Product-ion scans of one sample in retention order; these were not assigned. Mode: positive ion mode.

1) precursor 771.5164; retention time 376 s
{99.077, 27; 117.089, 26; 157.119, 22; 175.131, 45; 186.122, 36; 215.145, 34; 233.175, 35; 244.169, 22; 273.188, 28; 302.211, 24; 447.290, 23; 563.380, 38; 769.691, 27; 771.517, 100}

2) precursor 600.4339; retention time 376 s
{81.027, 51; 101.089, 12; 115.109, 44; 116.113, 16; 117.088, 32; 173.152, 100; 174.155, 28; 175.132, 34; 185.135, 50; 214.155, 63; 231.195, 42; 233.175, 15; 243.177, 17; 365.139, 12}

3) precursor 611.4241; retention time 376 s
{81.025, 1; 101.091, 1; 117.091, 1; 185.134, 2; 205.197, 1; 214.156, 2; 244.182, 1; 272.205, 1; 330.249, 1; 330.741, 1; 425.368, 2; 600.434, 1; 604.664, 1; 611.423, 100}

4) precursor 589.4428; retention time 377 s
{87.038, 13; 115.109, 88; 117.089, 100; 118.088, 10; 173.153, 61; 174.154, 14; 175.129, 67; 231.194, 11; 233.175, 23; 291.216, 16; 310.315, 14; 349.260, 15; 558.018, 22; 586.045, 12}

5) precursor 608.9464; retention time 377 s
{115.107, 100; 133.084, 50; 167.127, 47; 173.148, 63; 185.131, 62; 243.178, 89; 256.168, 65; 272.199, 74; 292.219, 46; 600.435, 61; 605.423, 58; 605.455, 70; 607.412, 63; 608.942, 77}

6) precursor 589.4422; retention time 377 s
{99.078, 11; 101.093, 14; 115.074, 10; 115.109, 66; 117.088, 100; 173.153, 39; 174.151, 7; 175.133, 50; 176.137, 6; 203.162, 7; 233.175, 27; 234.176, 7; 291.218, 11; 586.045, 9}

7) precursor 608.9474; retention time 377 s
{81.028, 19; 115.108, 26; 117.088, 19; 173.149, 100; 214.158, 70; 231.192, 27; 243.176, 44; 272.198, 41; 301.714, 23; 383.369, 18; 429.284, 23; 605.473, 26; 606.793, 19; 608.945, 42}

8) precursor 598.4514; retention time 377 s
{81.027, 53; 115.108, 89; 117.087, 42; 173.153, 100; 175.135, 21; 185.134, 70; 214.156, 59; 231.194, 29; 233.171, 11; 243.178, 29; 289.239, 17; 429.281, 15; 485.347, 16; 515.400, 13}

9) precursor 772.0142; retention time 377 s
{99.078, 14; 117.087, 16; 157.102, 16; 157.120, 23; 175.127, 13; 186.124, 25; 215.145, 30; 233.175, 19; 244.169, 13; 337.099, 16; 505.340, 20; 769.560, 13; 769.677, 52; 772.022, 100}

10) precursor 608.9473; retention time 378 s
{81.027, 28; 101.092, 34; 115.108, 35; 173.154, 60; 174.155, 19; 214.153, 100; 233.178, 22; 243.179, 37; 265.164, 17; 272.199, 24; 301.717, 16; 600.402, 19; 600.431, 25; 605.415, 28}

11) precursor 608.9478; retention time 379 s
{81.025, 35; 115.110, 99; 173.150, 84; 185.132, 56; 214.153, 41; 243.176, 47; 289.233, 42; 301.224, 41; 309.049, 30; 337.105, 31; 379.115, 33; 423.370, 39; 427.296, 33; 608.947, 100}

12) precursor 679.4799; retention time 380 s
{101.090, 4; 133.082, 5; 161.122, 4; 175.129, 6; 248.162, 5; 264.269, 6; 337.105, 47; 338.109, 15; 365.137, 100; 366.140, 19; 409.268, 6; 438.286, 4; 458.297, 3; 677.457, 6}

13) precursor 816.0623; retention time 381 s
{99.076, 6; 101.092, 3; 115.072, 5; 117.089, 16; 157.120, 4; 175.130, 14; 186.121, 4; 355.073, 5; 563.371, 4; 812.613, 5; 813.586, 8; 814.107, 4; 814.553, 28; 816.062, 100}

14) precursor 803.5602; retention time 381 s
{101.093, 27; 117.087, 43; 175.132, 44; 186.122, 48; 215.143, 43; 233.177, 39; 244.165, 100; 273.184, 45; 331.229, 27; 447.297, 32; 503.323, 32; 505.335, 37; 563.376, 28; 621.411, 27}

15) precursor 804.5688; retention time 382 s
{99.076, 33; 101.092, 30; 115.071, 29; 117.087, 65; 175.132, 64; 186.122, 83; 215.144, 100; 233.175, 38; 244.166, 82; 273.185, 80; 302.209, 86; 389.258, 30; 447.297, 68; 801.537, 40}

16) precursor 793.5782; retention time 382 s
{87.040, 25; 99.077, 23; 108.084, 36; 115.073, 36; 117.089, 67; 137.105, 37; 157.121, 24; 175.132, 100; 195.147, 20; 204.152, 38; 233.174, 77; 262.192, 25; 291.216, 55; 483.359, 19}

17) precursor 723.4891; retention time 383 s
{117.089, 19; 137.105, 13; 175.133, 11; 439.202, 11; 495.267, 43; 496.269, 22; 551.329, 44; 552.329, 12; 607.393, 47; 608.394, 29; 663.457, 100; 664.453, 56; 665.458, 16; 685.432, 42}

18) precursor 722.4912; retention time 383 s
{117.087, 9; 175.134, 10; 383.144, 10; 439.205, 10; 495.266, 29; 496.270, 13; 551.329, 33; 552.333, 14; 607.392, 55; 608.397, 34; 663.453, 100; 664.457, 66; 665.458, 9; 685.430, 21}

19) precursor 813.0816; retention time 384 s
{117.087, 27; 155.106, 21; 157.121, 32; 175.110, 19; 175.130, 46; 185.116, 23; 273.186, 22; 302.205, 21; 447.294, 31; 561.369, 21; 563.384, 20; 621.412, 43; 679.465, 36; 813.082, 100}

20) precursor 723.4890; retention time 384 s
{117.087, 4; 439.205, 9; 495.266, 20; 496.271, 8; 551.329, 24; 552.335, 10; 607.391, 43; 608.394, 14; 609.400, 3; 663.454, 100; 664.457, 49; 665.458, 9; 685.437, 24; 686.436, 7}

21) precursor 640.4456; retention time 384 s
{146.091, 2; 173.148, 3; 238.087, 2; 325.192, 2; 337.095, 2; 555.009, 2; 637.171, 3; 637.490, 2; 637.538, 18; 637.683, 2; 637.979, 2; 638.477, 4; 638.539, 5; 640.446, 100}

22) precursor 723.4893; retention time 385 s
{383.140, 6; 439.204, 10; 495.265, 22; 496.269, 8; 551.330, 34; 552.331, 10; 553.338, 5; 607.392, 41; 608.395, 19; 663.454, 100; 664.457, 43; 665.462, 10; 685.437, 25; 686.432, 6}

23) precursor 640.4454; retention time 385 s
{81.025, 2; 115.112, 2; 173.150, 2; 175.140, 2; 301.215, 2; 337.106, 2; 359.254, 2; 411.370, 2; 636.964, 2; 637.440, 3; 637.541, 5; 637.965, 4; 638.466, 3; 640.447, 100}

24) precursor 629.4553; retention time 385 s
{81.028, 65; 108.083, 14; 115.109, 47; 117.090, 49; 173.152, 100; 175.129, 26; 185.133, 58; 214.155, 92; 231.196, 28; 243.176, 41; 272.198, 37; 427.306, 18; 430.284, 14; 629.456, 13}

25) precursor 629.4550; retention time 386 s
{81.027, 78; 115.111, 58; 117.088, 53; 173.152, 94; 174.155, 11; 175.131, 12; 185.132, 50; 214.156, 100; 231.197, 35; 232.204, 10; 233.175, 22; 243.175, 53; 272.198, 18; 301.218, 22}

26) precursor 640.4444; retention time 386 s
{81.025, 2; 115.111, 4; 173.155, 1; 214.150, 1; 243.174, 1; 283.947, 1; 574.687, 1; 637.439, 1; 637.536, 5; 637.676, 1; 637.966, 2; 638.469, 3; 638.596, 1; 640.445, 100}

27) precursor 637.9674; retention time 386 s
{81.027, 20; 115.106, 18; 117.089, 26; 186.130, 20; 215.157, 28; 233.178, 18; 243.173, 39; 301.214, 29; 311.296, 24; 549.733, 22; 617.418, 18; 635.467, 53; 636.464, 21; 637.972, 100}

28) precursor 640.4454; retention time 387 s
{115.110, 1; 117.085, 1; 173.152, 3; 185.136, 3; 214.156, 2; 243.176, 2; 272.704, 1; 301.217, 2; 637.426, 1; 637.540, 2; 637.963, 2; 638.474, 3; 638.546, 1; 640.445, 100}

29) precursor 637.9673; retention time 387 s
{115.103, 35; 117.089, 40; 166.128, 30; 173.149, 100; 174.153, 28; 214.158, 87; 231.199, 31; 255.149, 37; 301.217, 28; 545.381, 25; 631.343, 26; 633.131, 31; 635.460, 26; 637.967, 86}

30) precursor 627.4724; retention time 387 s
{81.027, 42; 115.110, 89; 117.087, 46; 173.152, 100; 175.134, 24; 185.134, 46; 214.154, 90; 231.193, 34; 233.174, 29; 243.177, 50; 301.215, 28; 369.261, 23; 445.309, 23; 624.034, 55}

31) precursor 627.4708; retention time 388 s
{81.026, 19; 115.110, 73; 117.088, 32; 173.153, 100; 185.136, 54; 214.156, 54; 231.193, 19; 233.179, 18; 243.176, 26; 289.237, 15; 301.219, 11; 427.308, 9; 624.031, 85; 625.034, 22}

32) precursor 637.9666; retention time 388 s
{115.108, 29; 117.087, 30; 173.152, 51; 185.133, 19; 214.151, 32; 243.178, 31; 272.198, 30; 272.697, 34; 289.239, 24; 301.215, 30; 325.200, 33; 635.393, 18; 635.471, 25; 637.969, 100}

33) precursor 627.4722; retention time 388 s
{81.027, 34; 101.089, 15; 115.109, 54; 117.088, 37; 173.152, 80; 174.152, 16; 175.134, 15; 185.134, 43; 214.154, 85; 231.195, 45; 233.175, 20; 243.176, 25; 272.197, 31; 624.033, 100}

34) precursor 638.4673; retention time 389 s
{81.027, 68; 115.109, 38; 117.087, 39; 137.059, 32; 173.148, 100; 214.152, 46; 217.100, 27; 243.177, 39; 244.184, 32; 317.207, 27; 360.204, 27; 407.299, 30; 621.760, 36; 638.476, 85}

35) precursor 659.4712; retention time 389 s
{115.109, 9; 117.089, 13; 173.151, 8; 175.128, 7; 327.076, 14; 383.146, 19; 439.203, 26; 440.215, 10; 495.267, 71; 496.265, 16; 551.329, 65; 552.335, 14; 607.387, 100; 608.397, 13}

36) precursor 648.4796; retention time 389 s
{108.081, 3; 115.110, 5; 117.086, 10; 141.091, 3; 175.131, 11; 207.147, 5; 233.173, 6; 291.229, 4; 337.106, 100; 338.109, 16; 407.300, 4; 450.349, 3; 645.479, 4; 645.669, 3}

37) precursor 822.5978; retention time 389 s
{87.039, 16; 99.077, 23; 101.094, 17; 108.082, 35; 115.072, 30; 117.088, 100; 137.102, 21; 157.119, 28; 166.125, 21; 175.132, 78; 195.147, 19; 204.152, 27; 233.175, 39; 291.217, 42}

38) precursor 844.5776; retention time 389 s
{99.076, 8; 108.083, 8; 117.088, 15; 175.132, 8; 679.476, 8; 737.499, 9; 841.287, 12; 841.582, 71; 841.912, 61; 842.098, 12; 842.247, 56; 842.581, 42; 842.925, 13; 844.580, 100}

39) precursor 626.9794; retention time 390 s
{81.028, 11; 101.090, 8; 115.108, 24; 117.090, 13; 173.154, 25; 185.134, 10; 214.154, 24; 231.196, 9; 243.173, 12; 289.236, 8; 542.017, 9; 623.031, 49; 624.032, 100; 625.037, 6}

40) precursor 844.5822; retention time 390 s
{117.090, 10; 157.117, 4; 186.123, 5; 233.175, 5; 737.527, 4; 840.603, 4; 841.204, 4; 841.580, 31; 841.914, 42; 842.252, 23; 842.435, 4; 842.590, 18; 842.924, 10; 844.577, 100}

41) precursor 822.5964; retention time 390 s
{99.077, 36; 101.093, 22; 108.084, 40; 115.073, 41; 117.087, 100; 137.105, 19; 157.122, 28; 159.134, 19; 166.127, 27; 175.132, 92; 195.147, 35; 233.175, 54; 291.216, 39; 349.258, 24}

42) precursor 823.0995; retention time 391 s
{87.041, 15; 99.077, 19; 101.093, 22; 108.083, 34; 115.072, 33; 117.088, 81; 137.105, 29; 157.123, 33; 166.127, 34; 175.131, 100; 195.149, 18; 233.175, 82; 262.194, 54; 291.216, 47}

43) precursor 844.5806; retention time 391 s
{117.088, 4; 175.129, 7; 186.123, 4; 331.226, 3; 447.289, 3; 621.421, 3; 841.574, 17; 841.716, 3; 841.916, 22; 842.108, 5; 842.249, 16; 842.590, 17; 842.927, 5; 844.582, 100}

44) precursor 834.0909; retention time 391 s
{117.087, 45; 157.098, 41; 175.133, 63; 215.144, 89; 244.165, 100; 302.208, 72; 389.253, 56; 447.291, 51; 505.336, 84; 621.428, 44; 679.468, 57; 795.550, 43; 830.055, 47; 830.556, 58}

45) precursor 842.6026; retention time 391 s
{117.089, 95; 137.109, 33; 157.119, 47; 175.131, 100; 273.185, 34; 291.214, 61; 389.240, 39; 554.880, 59; 563.368, 41; 564.379, 36; 795.557, 41; 839.915, 59; 840.586, 50; 840.913, 48}

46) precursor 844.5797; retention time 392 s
{117.088, 4; 175.132, 7; 186.123, 5; 273.188, 4; 302.203, 2; 360.261, 3; 841.582, 14; 841.915, 18; 842.041, 3; 842.104, 5; 842.255, 15; 842.596, 11; 842.916, 5; 844.580, 100}

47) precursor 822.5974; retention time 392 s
{108.082, 39; 115.074, 42; 117.087, 100; 137.104, 63; 157.121, 32; 159.137, 18; 166.127, 44; 175.132, 77; 195.151, 22; 204.153, 29; 233.173, 41; 234.176, 16; 262.194, 26; 291.220, 20}

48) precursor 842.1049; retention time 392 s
{87.040, 37; 99.076, 76; 117.088, 96; 133.080, 33; 175.134, 44; 233.174, 53; 291.216, 53; 505.335, 27; 621.405, 31; 679.468, 33; 839.653, 32; 839.927, 28; 840.593, 34; 842.103, 100}

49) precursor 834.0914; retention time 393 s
{99.076, 42; 117.087, 100; 157.121, 46; 175.132, 49; 186.123, 79; 215.145, 64; 244.166, 82; 273.186, 83; 302.209, 50; 331.229, 48; 505.336, 38; 737.505, 42; 830.058, 43; 830.550, 40}

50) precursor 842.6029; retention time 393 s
{115.072, 22; 117.087, 47; 175.133, 40; 186.123, 40; 233.178, 27; 244.167, 34; 273.183, 18; 331.231, 24; 505.336, 49; 679.452, 18; 839.927, 21; 840.589, 23; 841.080, 21; 842.591, 100}

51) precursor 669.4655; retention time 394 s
{117.088, 8; 157.121, 5; 159.137, 9; 175.132, 6; 207.141, 7; 217.177, 6; 265.192, 6; 311.298, 9; 365.141, 5; 405.344, 6; 666.639, 7; 667.486, 7; 667.548, 13; 669.464, 100}

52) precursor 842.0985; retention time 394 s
{115.072, 33; 117.089, 96; 157.121, 46; 166.128, 30; 175.133, 79; 224.171, 25; 233.172, 37; 273.188, 39; 302.212, 29; 505.339, 33; 737.474, 38; 839.654, 37; 840.250, 40; 842.110, 100}

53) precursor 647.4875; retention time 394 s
{99.080, 5; 101.093, 5; 115.109, 8; 117.089, 48; 137.101, 4; 173.152, 16; 174.149, 7; 175.132, 29; 231.198, 4; 233.172, 12; 337.107, 100; 338.107, 14; 408.055, 4; 645.536, 7}

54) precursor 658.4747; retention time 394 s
{81.028, 25; 115.108, 100; 117.089, 59; 173.151, 96; 175.134, 24; 185.133, 54; 214.152, 53; 231.198, 23; 243.176, 55; 244.180, 11; 272.198, 29; 301.218, 16; 311.234, 12; 495.264, 17}

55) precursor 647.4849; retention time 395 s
{99.078, 7; 101.091, 8; 115.110, 43; 115.128, 7; 117.087, 51; 118.096, 9; 173.116, 9; 173.153, 19; 174.140, 9; 175.130, 44; 176.138, 8; 233.176, 19; 337.104, 100; 338.107, 10}

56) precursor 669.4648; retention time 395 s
{108.082, 4; 115.108, 3; 117.088, 5; 175.132, 2; 219.149, 3; 243.178, 3; 311.294, 2; 666.644, 3; 667.509, 6; 667.558, 5; 667.626, 5; 667.792, 4; 667.934, 2; 669.467, 100}

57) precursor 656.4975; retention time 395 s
{81.026, 60; 115.109, 40; 173.154, 100; 174.155, 24; 175.130, 27; 185.133, 31; 214.154, 77; 231.198, 28; 233.176, 28; 243.178, 32; 272.192, 29; 289.241, 20; 337.105, 36; 369.259, 22}

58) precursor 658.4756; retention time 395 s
{81.027, 58; 115.108, 75; 117.088, 47; 173.150, 88; 174.157, 28; 175.132, 56; 185.134, 100; 214.154, 87; 231.193, 40; 233.178, 26; 243.177, 71; 272.196, 20; 289.232, 32; 301.225, 27}

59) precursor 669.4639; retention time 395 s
{115.070, 2; 115.108, 2; 117.084, 3; 173.153, 6; 214.154, 2; 215.151, 2; 272.193, 2; 311.295, 3; 666.628, 2; 666.982, 3; 667.461, 4; 667.554, 5; 667.645, 3; 669.465, 100}

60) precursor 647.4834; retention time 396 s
{97.062, 6; 115.075, 10; 115.107, 27; 117.088, 73; 159.133, 6; 173.130, 6; 173.152, 21; 175.130, 40; 231.195, 10; 233.179, 13; 292.225, 7; 337.104, 100; 338.108, 15; 407.304, 5}

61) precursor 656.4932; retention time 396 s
{81.026, 62; 115.109, 63; 117.089, 64; 173.151, 100; 175.129, 40; 185.132, 39; 214.154, 85; 231.196, 36; 233.175, 26; 243.174, 28; 272.196, 30; 301.225, 25; 338.106, 25; 347.278, 22}

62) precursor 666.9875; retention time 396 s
{117.088, 47; 173.152, 30; 214.153, 28; 231.195, 34; 495.260, 58; 551.334, 46; 607.397, 50; 608.393, 35; 609.400, 41; 663.455, 100; 663.557, 41; 664.471, 79; 665.447, 35; 666.995, 33}

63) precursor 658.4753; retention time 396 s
{81.027, 40; 115.108, 45; 117.088, 27; 173.152, 75; 175.133, 24; 185.134, 85; 214.156, 100; 231.195, 21; 233.175, 11; 243.176, 51; 272.198, 26; 301.219, 16; 429.285, 9; 487.327, 10}

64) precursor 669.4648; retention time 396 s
{115.111, 1; 173.152, 2; 214.158, 2; 243.191, 2; 272.195, 3; 301.219, 2; 330.241, 2; 365.132, 1; 666.634, 2; 666.985, 4; 667.493, 2; 667.550, 2; 667.652, 2; 669.465, 100}

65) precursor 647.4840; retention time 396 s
{101.094, 7; 115.069, 13; 115.108, 55; 117.089, 100; 173.153, 53; 174.159, 10; 175.131, 62; 176.138, 10; 203.163, 9; 231.197, 19; 233.173, 58; 291.222, 9; 337.105, 77; 365.131, 7}

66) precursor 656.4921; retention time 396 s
{81.027, 30; 115.111, 72; 117.088, 35; 173.153, 100; 175.128, 17; 185.132, 71; 214.157, 83; 231.194, 14; 243.178, 22; 272.196, 28; 289.239, 13; 369.266, 17; 429.276, 15; 543.382, 14}

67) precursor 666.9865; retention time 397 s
{81.026, 43; 117.088, 73; 173.151, 54; 175.137, 43; 231.197, 78; 495.267, 58; 551.340, 77; 552.335, 90; 607.402, 46; 608.394, 51; 663.448, 95; 664.457, 79; 664.539, 56; 666.987, 100}

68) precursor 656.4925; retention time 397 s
{81.026, 33; 115.109, 82; 117.088, 45; 173.153, 100; 175.132, 26; 185.132, 66; 214.156, 72; 231.197, 37; 233.176, 26; 243.178, 46; 272.195, 12; 289.238, 14; 330.238, 14; 338.098, 12}

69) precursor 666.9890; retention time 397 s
{115.108, 56; 117.086, 45; 173.150, 41; 185.133, 32; 214.156, 64; 231.195, 32; 495.271, 45; 551.325, 72; 607.389, 43; 608.386, 32; 663.454, 51; 664.458, 100; 664.552, 37; 666.990, 73}

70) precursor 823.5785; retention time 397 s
{99.078, 34; 108.083, 25; 115.073, 40; 117.088, 100; 137.104, 31; 157.122, 23; 166.128, 50; 175.131, 98; 204.152, 23; 233.176, 67; 262.197, 26; 291.217, 46; 349.254, 26; 367.268, 20}

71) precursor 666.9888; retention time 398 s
{115.109, 50; 173.155, 50; 214.157, 67; 243.178, 33; 272.197, 42; 301.218, 38; 311.296, 31; 496.269, 35; 551.328, 36; 663.452, 94; 663.547, 31; 664.449, 69; 665.449, 51; 666.986, 100}

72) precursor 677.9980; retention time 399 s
{84.042, 3; 157.102, 3; 175.132, 8; 232.182, 4; 233.172, 3; 248.171, 3; 337.105, 45; 338.106, 6; 341.707, 4; 365.137, 100; 366.100, 4; 366.141, 25; 661.442, 3; 675.967, 3}

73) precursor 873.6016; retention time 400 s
{157.119, 13; 159.133, 15; 175.131, 11; 217.106, 16; 217.183, 12; 233.136, 8; 234.179, 9; 321.194, 8; 505.333, 9; 871.132, 15; 871.635, 8; 871.668, 13; 872.074, 13; 873.596, 100}

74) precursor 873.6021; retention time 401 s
{117.087, 7; 159.143, 8; 175.137, 6; 217.180, 3; 273.203, 3; 344.901, 3; 381.948, 3; 389.253, 3; 487.328, 3; 505.334, 3; 563.369, 3; 796.549, 4; 871.612, 9; 873.600, 100}

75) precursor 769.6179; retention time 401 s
{99.073, 8; 115.068, 7; 157.123, 9; 178.998, 8; 215.002, 7; 215.149, 13; 233.174, 15; 281.270, 7; 425.218, 8; 505.344, 7; 765.870, 10; 766.655, 11; 767.611, 7; 769.619, 100}

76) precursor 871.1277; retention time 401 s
{115.087, 26; 117.090, 100; 193.114, 32; 233.171, 41; 236.169, 31; 313.199, 38; 505.343, 25; 563.374, 25; 737.508, 25; 738.501, 28; 812.273, 27; 867.560, 28; 867.911, 27; 868.246, 44}

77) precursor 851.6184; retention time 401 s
{87.041, 27; 101.093, 32; 115.073, 49; 117.089, 75; 137.104, 52; 157.120, 33; 166.127, 58; 175.131, 100; 195.150, 42; 200.123, 24; 204.155, 44; 233.176, 84; 262.197, 55; 291.219, 58}

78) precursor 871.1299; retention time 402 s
{101.095, 75; 117.087, 63; 159.134, 88; 175.130, 93; 273.203, 55; 291.215, 58; 679.456, 57; 795.528, 53; 867.582, 66; 867.923, 100; 868.256, 59; 868.585, 54; 869.309, 81; 871.120, 70}

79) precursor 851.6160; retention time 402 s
{87.040, 21; 99.077, 32; 101.091, 30; 108.086, 33; 115.073, 21; 117.087, 61; 137.104, 39; 157.121, 33; 166.125, 31; 175.132, 100; 204.155, 44; 233.175, 83; 262.197, 40; 291.216, 45}

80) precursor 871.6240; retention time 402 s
{157.100, 47; 175.130, 47; 186.122, 44; 369.258, 44; 389.256, 100; 497.299, 45; 505.340, 77; 561.361, 62; 621.393, 45; 679.461, 59; 737.488, 54; 738.495, 46; 867.918, 58; 870.111, 82}

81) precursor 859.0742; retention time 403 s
{117.087, 68; 175.133, 42; 215.143, 52; 233.174, 49; 264.189, 37; 273.188, 79; 302.211, 76; 389.253, 43; 447.296, 37; 679.458, 53; 737.494, 42; 795.546, 40; 856.094, 39; 859.075, 100}

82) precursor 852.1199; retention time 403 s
{99.077, 23; 101.092, 25; 108.083, 43; 115.074, 28; 117.088, 65; 137.104, 33; 157.120, 20; 159.141, 17; 175.133, 100; 204.152, 26; 233.175, 90; 262.195, 39; 291.216, 26; 349.256, 20}

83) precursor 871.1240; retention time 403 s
{115.074, 21; 117.090, 23; 157.119, 19; 175.130, 26; 185.116, 16; 215.146, 14; 273.181, 13; 273.207, 14; 302.208, 31; 476.326, 12; 621.434, 15; 797.547, 16; 868.591, 14; 871.124, 100}

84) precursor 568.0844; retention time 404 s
{87.041, 15; 108.081, 34; 115.068, 25; 117.088, 100; 157.122, 19; 175.135, 55; 233.174, 29; 299.303, 13; 309.342, 21; 310.313, 29; 311.311, 14; 411.361, 15; 565.299, 15; 565.396, 16}

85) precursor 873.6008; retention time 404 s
{117.090, 2; 273.186, 1; 302.212, 2; 331.229, 2; 389.250, 1; 505.331, 1; 679.471, 3; 737.498, 3; 853.588, 3; 870.615, 2; 870.676, 1; 871.128, 5; 871.624, 11; 873.601, 100}

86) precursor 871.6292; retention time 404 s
{99.075, 59; 117.085, 56; 159.138, 33; 175.130, 21; 186.122, 30; 233.177, 52; 273.194, 24; 310.196, 22; 505.328, 36; 563.376, 24; 621.397, 22; 795.535, 30; 854.590, 21; 871.621, 100}

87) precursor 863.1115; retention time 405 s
{99.077, 42; 117.087, 45; 175.132, 66; 186.124, 79; 215.145, 65; 233.174, 61; 244.166, 69; 273.187, 100; 302.207, 72; 389.256, 47; 447.293, 56; 563.380, 52; 795.548, 46; 859.080, 52}

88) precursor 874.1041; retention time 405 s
{81.027, 2; 117.088, 3; 233.175, 2; 273.184, 3; 389.248, 2; 505.335, 2; 621.421, 3; 679.458, 2; 853.590, 2; 871.121, 8; 871.622, 8; 872.122, 4; 872.593, 7; 874.100, 100}

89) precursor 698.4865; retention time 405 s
{173.154, 5; 175.131, 6; 186.124, 5; 217.176, 4; 233.171, 5; 267.191, 4; 272.216, 4; 283.266, 4; 284.223, 4; 438.291, 4; 563.389, 5; 696.010, 10; 696.589, 4; 698.488, 100}

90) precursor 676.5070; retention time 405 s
{115.107, 13; 116.113, 3; 117.087, 20; 173.152, 17; 174.155, 4; 175.130, 7; 233.174, 7; 255.025, 3; 291.220, 4; 337.104, 44; 338.112, 5; 365.137, 100; 366.142, 9; 673.532, 4}

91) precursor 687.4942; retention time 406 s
{81.027, 55; 115.073, 30; 115.107, 23; 117.087, 100; 173.153, 90; 174.155, 24; 175.131, 46; 185.133, 27; 214.154, 78; 231.200, 25; 233.176, 38; 272.195, 35; 429.278, 29; 685.427, 54}

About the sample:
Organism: Homo sapiens
Mass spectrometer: maXis
Study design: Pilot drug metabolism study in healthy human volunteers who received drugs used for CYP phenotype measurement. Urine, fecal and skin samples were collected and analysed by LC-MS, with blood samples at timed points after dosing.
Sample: material: skin; clinical group: healthy
Study: DrugMetabolism
MassIVE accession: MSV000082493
